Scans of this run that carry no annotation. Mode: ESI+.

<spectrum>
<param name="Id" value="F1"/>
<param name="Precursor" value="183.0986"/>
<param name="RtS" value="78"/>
<mz_values>91.0602 95.0463 97.0639 97.9690 98.9692 106.0537 113.9640 118.9433 123.0458 125.0573 125.0987 125.9877 127.0408 131.9740 136.0766 139.9655 140.0455 141.0519 147.0264 147.0505 148.0430 149.0559 159.9650 165.0886 166.0466 167.1064 181.0831 183.0973</mz_values>
<intensity_values>4 4 5 9 5 5 9 5 5 7 4 4 4 8 8 4 4 4 4 4 7 4 13 11 5 5 5 100</intensity_values>
</spectrum>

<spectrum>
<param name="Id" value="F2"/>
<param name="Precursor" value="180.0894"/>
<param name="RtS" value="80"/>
<mz_values>97.9731 105.0310 106.0333 109.0953 118.0388 121.0669 123.0404 136.0674 137.9664 141.0213 141.9628 143.1078 144.1096 156.1409 159.9630 163.1288 164.0722 165.0848 168.0716 169.0189 169.0499 171.0415 171.0822 178.0485 178.0897 180.0870</mz_values>
<intensity_values>19 44 27 25 24 29 22 26 24 23 25 70 29 26 83 21 21 18 32 21 24 26 53 25 100 45</intensity_values>
</spectrum>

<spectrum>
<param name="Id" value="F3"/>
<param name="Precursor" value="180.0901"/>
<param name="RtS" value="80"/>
<mz_values>96.9934 97.9679 102.8939 105.0304 106.0370 107.0368 107.0861 108.9977 109.0994 118.0464 123.0444 125.0895 137.0943 141.9293 141.9601 143.1055 147.0383 155.0448 159.9690 164.0722 165.0899 168.0896 171.0539 171.0848 178.0929 180.0908</mz_values>
<intensity_values>23 25 23 41 68 21 35 29 21 33 27 24 21 21 43 90 21 34 30 23 24 27 25 99 37 100</intensity_values>
</spectrum>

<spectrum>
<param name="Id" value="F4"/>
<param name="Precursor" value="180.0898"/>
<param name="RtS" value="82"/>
<mz_values>97.9650 106.0362 107.0849 118.0420 123.0414 127.0027 127.0542 129.0226 132.0025 137.0617 141.9535 143.1057 144.1066 155.0359 158.1621 162.0083 162.0808 163.1303 164.0620 170.0750 171.0839 171.1189 172.0842 173.0449 174.0520 178.0926 180.0892</mz_values>
<intensity_values>17 19 20 18 18 16 16 17 17 20 15 73 36 15 19 18 19 23 16 22 62 19 38 15 17 52 100</intensity_values>
</spectrum>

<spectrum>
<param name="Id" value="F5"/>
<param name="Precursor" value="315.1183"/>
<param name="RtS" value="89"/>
<mz_values>105.0327 106.0333 120.0801 143.1042 149.0576 150.0645 150.9821 151.0627 155.0621 169.0343 173.0254 177.0898 178.0908 183.0917 190.8698 197.0163 203.0646 214.9893 219.0722 228.0462 234.9795 254.0486 269.0498 283.1582 290.0005 313.1588</mz_values>
<intensity_values>42 10 4 4 100 9 5 4 4 5 5 53 11 4 5 4 4 5 4 5 5 4 5 5 4 10</intensity_values>
</spectrum>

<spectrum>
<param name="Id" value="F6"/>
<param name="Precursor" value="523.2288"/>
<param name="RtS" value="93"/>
<mz_values>143.1112 181.0319 184.9991 217.0873 223.0957 225.1080 229.0318 231.9718 241.0925 246.9935 279.1178 285.0077 297.0338 322.1028 335.9247 337.1019 356.1639 365.0587 365.1326 366.1359 367.1379 379.0360 489.4809 498.4864 505.0552 507.4843 507.5137</mz_values>
<intensity_values>8 5 7 6 7 12 6 6 5 6 6 6 6 7 5 14 5 5 100 27 5 6 6 9 6 7 7</intensity_values>
</spectrum>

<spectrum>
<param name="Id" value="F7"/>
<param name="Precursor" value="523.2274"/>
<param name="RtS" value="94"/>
<mz_values>105.0304 137.9756 155.0694 223.0923 223.9841 225.1106 270.9247 272.0155 326.1187 337.1042 365.1343 366.1378 368.4549 372.1123 372.1929 380.0663 382.0651 437.1597 463.0941 480.0957 480.5070 486.2138 489.0323 498.4908 500.9886 507.4997 516.5627 520.2792</mz_values>
<intensity_values>6 9 6 6 7 11 6 6 7 16 100 51 7 7 8 8 7 8 7 8 9 8 7 14 8 8 7 7</intensity_values>
</spectrum>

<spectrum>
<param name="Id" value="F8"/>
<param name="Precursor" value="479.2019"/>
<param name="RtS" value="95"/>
<mz_values>117.0020 120.0757 121.0231 125.0920 155.0398 181.0816 182.0815 183.0992 194.0361 227.0355 257.0871 263.0151 313.0719 321.1073 321.2187 322.1198 323.1808 339.1173 355.1893 379.0324 388.0616 393.1186 421.1700 451.2218 460.1598 462.1750 477.2556</mz_values>
<intensity_values>8 7 6 9 6 100 5 60 9 8 9 6 8 40 7 10 6 7 6 7 6 7 5 8 8 8 8</intensity_values>
</spectrum>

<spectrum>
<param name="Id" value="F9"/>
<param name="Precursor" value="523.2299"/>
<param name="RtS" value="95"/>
<mz_values>97.0306 105.0339 139.0075 143.1041 181.0791 205.0042 290.0851 295.0534 295.1490 301.1221 337.0995 338.0960 342.9172 348.1280 363.1355 365.1325 366.1370 367.1379 374.1211 400.1148 417.0244 451.5016 462.7350 480.4754 498.4849 507.4932 511.1234 521.1370</mz_values>
<intensity_values>6 13 9 7 12 8 7 6 7 8 27 12 6 7 6 100 27 7 7 7 6 7 7 9 11 7 7 6</intensity_values>
</spectrum>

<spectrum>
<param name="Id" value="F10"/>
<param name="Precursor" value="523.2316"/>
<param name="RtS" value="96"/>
<mz_values>162.9993 172.9574 204.1001 217.0582 223.0896 225.0992 229.9115 254.9146 322.1111 333.1396 337.1004 355.8942 365.1352 365.3554 366.1302 367.1399 380.0977 498.4908 507.5027</mz_values>
<intensity_values>10 7 8 8 8 5 7 8 8 7 9 7 100 9 34 13 8 16 8</intensity_values>
</spectrum>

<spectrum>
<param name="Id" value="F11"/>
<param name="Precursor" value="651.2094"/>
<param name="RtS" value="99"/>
<mz_values>220.7558 234.9940 261.1098 264.9630 291.0409 313.1565 319.1164 323.9827 329.9539 337.1027 337.2966 338.1099 339.1121 350.1490 351.1281 353.1092 365.1265 407.0967 417.1140 433.0463 455.9432 458.6642 514.0990 531.1608 629.5491 636.2325</mz_values>
<intensity_values>7 7 5 7 6 15 6 6 6 100 9 31 5 6 6 5 6 7 8 5 7 8 5 8 5 5</intensity_values>
</spectrum>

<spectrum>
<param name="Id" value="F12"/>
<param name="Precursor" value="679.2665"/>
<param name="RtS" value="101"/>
<mz_values>94.9252 155.1068 157.0889 200.0671 336.0126 337.0302 337.1038 337.7751 338.1063 339.1072 343.0941 344.3879 365.0667 365.1344 366.1395 367.1411 376.1005 378.1480 381.2525 383.0958 401.0621 403.0234 525.2118 560.1660 566.9483 597.0864 644.2060 676.4045</mz_values>
<intensity_values>3 4 3 3 4 3 64 4 13 3 4 4 4 100 31 7 3 4 3 6 3 3 3 3 4 3 3 3</intensity_values>
</spectrum>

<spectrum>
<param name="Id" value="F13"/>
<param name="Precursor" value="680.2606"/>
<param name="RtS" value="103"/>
<mz_values>110.0755 172.9888 200.0782 241.0649 242.9701 261.1002 299.0523 303.0919 328.9435 337.1024 338.1072 365.1347 366.1346 367.1356 383.0838 385.2387 397.0071 411.0978 417.0652 439.4827 441.3018 453.0948 485.0532 606.9889</mz_values>
<intensity_values>6 5 6 5 5 5 7 5 7 73 18 100 22 8 3 4 5 5 5 5 5 5 5 5</intensity_values>
</spectrum>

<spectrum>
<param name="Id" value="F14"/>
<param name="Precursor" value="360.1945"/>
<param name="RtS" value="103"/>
<mz_values>105.0316 106.0366 133.0279 136.9291 140.0432 149.0187 155.0745 163.0734 164.0756 165.0695 177.0898 199.0578 200.1007 209.9873 211.0228 236.0963 246.2319 295.0808 321.1071 336.0854 343.1088</mz_values>
<intensity_values>41 8 5 5 5 5 5 100 18 5 5 13 5 5 5 5 4 4 9 4 4</intensity_values>
</spectrum>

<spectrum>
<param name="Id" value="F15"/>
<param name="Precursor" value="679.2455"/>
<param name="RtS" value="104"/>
<mz_values>110.0713 187.0247 219.0133 222.0840 244.0808 261.0776 265.1312 277.9897 320.0474 337.1020 338.1023 353.0268 353.1165 363.2530 365.1338 366.1372 369.1348 381.2510 382.0886 435.0799 438.9784 459.0601 467.0732 474.0599 489.4416 513.0895 535.0855 620.2761</mz_values>
<intensity_values>4 5 4 6 5 4 5 4 6 61 14 4 5 4 100 29 4 5 5 4 4 4 5 4 5 4 4 4</intensity_values>
</spectrum>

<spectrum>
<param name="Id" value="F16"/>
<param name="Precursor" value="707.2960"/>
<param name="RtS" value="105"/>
<mz_values>105.0305 221.0157 225.0418 251.0433 259.0578 265.0666 299.0729 301.0256 302.0648 358.0427 358.1142 365.1343 366.1380 367.1433 377.1382 391.1777 395.0684 418.9797 443.9872 510.0453 525.5626 538.9927 550.6591 568.5303 590.5168 595.0718 619.5140 692.9576</mz_values>
<intensity_values>7 9 6 7 6 6 8 7 7 7 7 100 27 11 8 7 6 9 7 9 9 7 8 10 9 6 7 7</intensity_values>
</spectrum>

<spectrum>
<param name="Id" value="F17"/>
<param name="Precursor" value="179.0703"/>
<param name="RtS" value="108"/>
<mz_values>105.0317 106.0364 107.0874 123.0421 123.1121 135.0258 137.0199 137.0971 139.9632 141.0190 143.0543 147.0406 154.0513 164.0672 165.9878 177.0576 177.0900</mz_values>
<intensity_values>30 6 5 15 6 7 6 6 8 6 8 6 6 5 5 6 100</intensity_values>
</spectrum>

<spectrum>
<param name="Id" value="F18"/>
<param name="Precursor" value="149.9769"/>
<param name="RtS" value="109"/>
<mz_values>105.0323 106.0399 106.9689 108.9541 113.9619 116.9720 126.0456 131.0245 133.0623 134.9529 138.0224 139.0497 147.0277 149.9753</mz_values>
<intensity_values>100 28 27 21 21 24 25 27 21 18 25 21 29 93</intensity_values>
</spectrum>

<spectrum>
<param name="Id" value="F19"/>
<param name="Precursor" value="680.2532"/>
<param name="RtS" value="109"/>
<mz_values>105.0305 156.0739 159.0837 208.1016 234.0387 234.0874 313.1001 325.1324 337.1040 338.1051 347.0457 365.1350 366.1375 367.1417 368.1424 368.4056 375.0639 381.0479 386.0708 398.0695 448.0811 450.0740 484.0466 495.0216 544.0819 581.5168 593.0995 601.5397</mz_values>
<intensity_values>6 4 5 4 6 6 5 4 68 13 4 100 33 6 5 5 4 4 4 5 4 5 5 4 6 5 4 4</intensity_values>
</spectrum>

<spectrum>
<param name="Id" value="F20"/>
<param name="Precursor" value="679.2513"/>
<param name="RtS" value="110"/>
<mz_values>199.0223 206.9846 235.0039 280.1353 291.2173 311.6630 333.2013 337.0082 337.1006 338.1040 343.1567 365.1349 366.1380 366.9189 367.1337 385.2295 394.1324 405.0095 469.0692 485.2197 488.9757 544.4623 551.0837 581.2292 582.2410 594.1459 640.2960 661.6049</mz_values>
<intensity_values>5 4 4 5 5 6 4 4 79 15 4 100 23 4 9 4 6 5 5 5 4 5 5 5 5 5 5 5</intensity_values>
</spectrum>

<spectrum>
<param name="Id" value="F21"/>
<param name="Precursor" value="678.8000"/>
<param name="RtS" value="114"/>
<mz_values>139.0356 156.0838 163.0729 203.0617 243.0936 293.0488 337.1022 338.1077 339.1082 365.1337 366.1370 379.1640 381.1042 386.4654 392.0038 406.1745 412.1545 415.8154 417.1990 438.1457 497.1736 504.1400 530.6796 531.0002 573.2520 627.9448 667.5346 677.0145</mz_values>
<intensity_values>2 2 2 2 2 2 39 12 4 100 17 2 2 2 3 2 2 2 2 3 2 2 3 2 3 2 3 2</intensity_values>
</spectrum>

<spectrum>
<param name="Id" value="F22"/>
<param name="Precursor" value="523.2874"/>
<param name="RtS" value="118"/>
<mz_values>110.9721 116.0693 139.0402 205.0810 223.0925 224.1010 225.1072 226.1117 226.1530 303.0830 316.1185 317.1586 320.9157 321.0961 331.1212 333.1103 337.1019 338.0343 338.0891 365.1345 366.1299 397.1931 418.6580 490.4800 495.2149 498.4865 507.5023 523.2836</mz_values>
<intensity_values>8 9 8 8 64 13 25 11 12 13 9 9 8 16 8 8 8 9 8 13 9 8 13 8 8 14 8 100</intensity_values>
</spectrum>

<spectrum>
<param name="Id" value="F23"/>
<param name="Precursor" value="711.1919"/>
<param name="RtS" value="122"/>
<mz_values>123.0423 127.0350 151.0424 163.0366 174.0442 177.0524 229.0437 257.0418 287.0510 289.0664 290.0614 291.0849 292.0920 293.0897 303.0538 347.1420 365.1358 366.1392 367.1372 409.0905 410.0947 423.1280 424.1253 453.1132 543.1462 579.1511 580.1508 711.1971</mz_values>
<intensity_values>14 9 13 19 9 13 15 14 19 32 12 13 10 9 10 9 100 45 9 20 9 12 17 12 9 18 17 12</intensity_values>
</spectrum>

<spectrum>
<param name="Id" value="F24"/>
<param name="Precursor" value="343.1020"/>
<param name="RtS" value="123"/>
<mz_values>91.0526 95.0898 105.0333 111.0119 123.0458 135.0142 139.0379 147.0384 160.9876 162.9307 163.0381 163.0735 164.0783 169.9661 181.0472 190.8121 199.0194 199.0574 213.0522 237.1390 245.0789 246.0640 259.1345 279.0980 283.1348 308.7285 325.0889 341.1523</mz_values>
<intensity_values>8 5 36 5 6 5 5 9 5 5 13 100 13 5 48 7 6 11 6 6 5 5 7 5 5 7 8 6</intensity_values>
</spectrum>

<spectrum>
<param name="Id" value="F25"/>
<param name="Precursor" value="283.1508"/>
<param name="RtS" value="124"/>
<mz_values>103.0512 110.0719 113.0616 122.0664 123.0517 137.0943 137.9757 141.0543 167.1089 179.1431 195.0344 197.0609 203.0249 210.1054 221.1251 225.1074 231.0433 239.0349 241.0309 243.0352 251.0912 264.0027 264.9209 265.1401 272.0977 272.6982 281.1418 283.1492</mz_values>
<intensity_values>6 8 6 7 6 6 6 7 7 7 6 7 9 7 7 6 6 7 7 6 6 7 6 9 6 6 12 100</intensity_values>
</spectrum>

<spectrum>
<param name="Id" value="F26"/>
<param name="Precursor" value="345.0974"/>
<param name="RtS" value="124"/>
<mz_values>105.0320 115.0852 119.0431 123.0418 129.0611 135.0470 137.0547 147.0474 163.0401 163.0734 164.0790 165.0519 167.0692 171.0992 177.0535 181.0492 193.0465 195.1010 217.1431 223.0569 224.0646 233.0626 251.0817 317.0526 317.0992 327.0811 343.1912 345.0973</mz_values>
<intensity_values>75 6 6 12 6 6 9 9 13 100 19 17 6 6 7 14 35 7 7 10 6 8 9 6 7 12 7 8</intensity_values>
</spectrum>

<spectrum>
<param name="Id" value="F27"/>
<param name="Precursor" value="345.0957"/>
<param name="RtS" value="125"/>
<mz_values>105.0336 107.0471 116.0728 123.0398 135.0393 147.0393 163.0385 163.0733 164.0780 165.0523 168.0974 169.0447 171.1042 181.0107 183.0636 193.0475 215.0652 218.0435 241.0464 245.0914 251.1070 310.0891 317.0976 327.0881 328.1147 328.2072 343.2180 345.0957</mz_values>
<intensity_values>41 4 4 11 12 9 14 100 10 23 5 5 5 4 8 24 5 5 6 5 5 5 10 13 5 5 5 9</intensity_values>
</spectrum>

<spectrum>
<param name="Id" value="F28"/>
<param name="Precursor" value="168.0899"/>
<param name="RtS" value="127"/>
<mz_values>91.0489 103.0372 105.0713 109.0651 111.0067 113.0680 117.0909 118.0712 123.0416 123.1121 126.0291 127.0745 128.9257 129.0228 131.1050 132.0415 133.1105 135.0397 135.0789 143.0971 143.9665 148.0733 149.1163 150.1198 151.0701 152.0002 152.0394 168.0899</mz_values>
<intensity_values>8 8 9 8 17 7 15 8 7 10 9 8 7 11 26 7 8 8 7 10 8 11 93 19 7 8 7 100</intensity_values>
</spectrum>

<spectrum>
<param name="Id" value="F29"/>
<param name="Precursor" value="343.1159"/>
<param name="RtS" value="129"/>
<mz_values>91.0526 97.0267 105.0328 106.0319 120.0648 123.0442 125.0231 125.0580 129.0227 132.0977 136.9686 163.0738 164.0791 171.0972 181.0467 183.0579 185.0777 193.0445 194.0527 199.0572 230.0501 261.9070 274.1249 318.0410 320.1007 327.0883 341.1861 343.1137</mz_values>
<intensity_values>4 4 55 6 4 9 5 10 5 5 4 100 11 5 12 6 8 8 6 7 4 4 4 5 5 6 6 13</intensity_values>
</spectrum>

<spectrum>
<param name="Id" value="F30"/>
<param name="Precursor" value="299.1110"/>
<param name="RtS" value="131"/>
<mz_values>105.0318 106.0354 111.0476 116.9612 139.0380 155.0350 167.0165 177.0892 178.0896 197.0750 198.0866 206.1113 223.0035 223.0824 232.0508 234.0479 239.2341 241.1020 249.1011 251.0850 253.1338 257.2447 258.2489 259.0674 268.0683 275.2505 297.1313 299.1075</mz_values>
<intensity_values>23 12 6 6 8 6 6 100 14 9 7 9 6 6 7 7 10 6 6 6 6 18 6 7 25 6 14 6</intensity_values>
</spectrum>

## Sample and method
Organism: Homo sapiens
Instrument: maXis
Study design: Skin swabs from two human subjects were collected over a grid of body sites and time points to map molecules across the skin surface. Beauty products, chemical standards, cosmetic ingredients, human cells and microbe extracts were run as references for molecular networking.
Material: skin swab
Title: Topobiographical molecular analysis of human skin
